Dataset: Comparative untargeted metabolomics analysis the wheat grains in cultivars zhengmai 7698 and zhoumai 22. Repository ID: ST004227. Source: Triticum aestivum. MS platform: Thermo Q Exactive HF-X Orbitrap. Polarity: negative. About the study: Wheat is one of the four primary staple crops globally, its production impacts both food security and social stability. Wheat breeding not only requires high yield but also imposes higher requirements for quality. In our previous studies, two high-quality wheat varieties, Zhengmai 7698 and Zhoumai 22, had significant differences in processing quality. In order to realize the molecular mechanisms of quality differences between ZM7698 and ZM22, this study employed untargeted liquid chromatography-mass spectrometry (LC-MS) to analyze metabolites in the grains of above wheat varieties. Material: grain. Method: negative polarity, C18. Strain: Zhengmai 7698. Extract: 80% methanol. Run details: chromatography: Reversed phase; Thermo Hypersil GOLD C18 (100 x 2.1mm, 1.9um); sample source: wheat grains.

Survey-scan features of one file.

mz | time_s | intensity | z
165.091 | 335 | 7.9e6 | -
357.098 | 335 | 6.8e6 | 1
257.005 | 335 | 5.3e6 | -
385.093 | 335 | 4.7e6 | 1
715.225 | 335 | 4.2e6 | 1
389.083 | 335 | 3.3e6 | -
529.206 | 335 | 3.3e6 | -
271.021 | 335 | 3.2e6 | -
593.152 | 335 | 2.3e6 | -
125.060 | 335 | 2.2e6 | -
181.014 | 335 | 2.2e6 | -
234.983 | 335 | 2.0e6 | -
149.060 | 335 | 1.8e6 | -
173.096 | 335 | 1.5e6 | -
213.113 | 335 | 1.5e6 | -
623.162 | 335 | 1.4e6 | -
1155.395 | 335 | 1.3e6 | -
280.083 | 335 | 1.2e6 | -
311.067 | 335 | 1.2e6 | -
553.324 | 336 | 6.9e6 | 1
959.284 | 336 | 6.7e6 | 1
471.184 | 336 | 3.1e6 | -
591.172 | 336 | 2.2e6 | -
280.953 | 336 | 2.2e6 | -
741.241 | 336 | 1.9e6 | -
771.252 | 336 | 1.6e6 | -
981.265 | 336 | 1.5e6 | -
457.070 | 336 | 1.1e6 | -
1273.383 | 336 | 1.1e6 | -
417.119 | 336 | 4.4e6 | 1
787.283 | 336 | 4.0e6 | 1
469.170 | 336 | 3.9e6 | -
551.308 | 336 | 3.4e6 | -
405.250 | 336 | 3.2e6 | -
403.140 | 336 | 2.7e6 | -
685.216 | 336 | 1.8e6 | -
207.066 | 336 | 1.8e6 | -
204.066 | 336 | 1.8e6 | -
335.171 | 336 | 1.7e6 | -
657.220 | 336 | 1.4e6 | -
427.247 | 336 | 1.2e6 | -
174.998 | 337 | 3.8e6 | -
199.097 | 337 | 1.2e6 | -
192.066 | 337 | 1.2e6 | -
392.172 | 337 | 1.2e6 | -
627.208 | 337 | 1.0e6 | -
273.017 | 338 | 8.0e6 | -
159.065 | 338 | 5.6e6 | -
283.119 | 338 | 3.1e6 | -
195.007 | 338 | 2.7e6 | -
215.092 | 338 | 2.5e6 | -
329.123 | 338 | 2.4e6 | -
302.985 | 338 | 2.1e6 | -
175.097 | 338 | 2.0e6 | -
401.124 | 338 | 1.8e6 | -
179.035 | 338 | 1.5e6 | -
383.114 | 338 | 1.5e6 | -
269.140 | 338 | 1.4e6 | -
405.138 | 338 | 1.2e6 | -
154.992 | 338 | 6.2e6 | -
441.117 | 338 | 4.4e6 | 1
435.260 | 338 | 4.0e6 | 1
517.138 | 338 | 2.0e6 | -
597.198 | 338 | 1.8e6 | -
1327.392 | 338 | 1.4e6 | -
155.011 | 338 | 1.2e6 | -
345.037 | 338 | 1.2e6 | -
493.229 | 338 | 1.2e6 | -
261.038 | 338 | 1.2e6 | -
229.108 | 338 | 1.1e6 | -
162.998 | 339 | 6.4e6 | -
467.154 | 339 | 5.9e6 | 1
236.979 | 339 | 3.8e6 | -
177.055 | 339 | 3.6e6 | -
549.292 | 339 | 3.1e6 | 1
353.103 | 339 | 2.8e6 | -
198.982 | 339 | 2.6e6 | -
329.139 | 339 | 1.7e6 | -
421.148 | 339 | 1.7e6 | -
162.031 | 339 | 1.6e6 | -
435.187 | 339 | 1.5e6 | -
317.161 | 339 | 1.4e6 | -
153.055 | 339 | 1.3e6 | -
219.008 | 339 | 1.2e6 | -
147.044 | 339 | 6.3e6 | -
195.063 | 339 | 4.5e6 | -
371.135 | 339 | 3.3e6 | -
169.007 | 339 | 3.2e6 | -
371.114 | 339 | 3.2e6 | -
175.112 | 339 | 2.0e6 | -
343.082 | 339 | 2.0e6 | -
259.119 | 339 | 1.2e6 | -
149.001 | 339 | 1.1e6 | -
327.124 | 340 | 4.3e6 | -
255.026 | 340 | 3.4e6 | -
319.140 | 340 | 2.0e6 | -
311.118 | 340 | 1.9e6 | -
271.061 | 340 | 1.5e6 | -
623.329 | 340 | 1.3e6 | -
181.086 | 340 | 1.3e6 | -
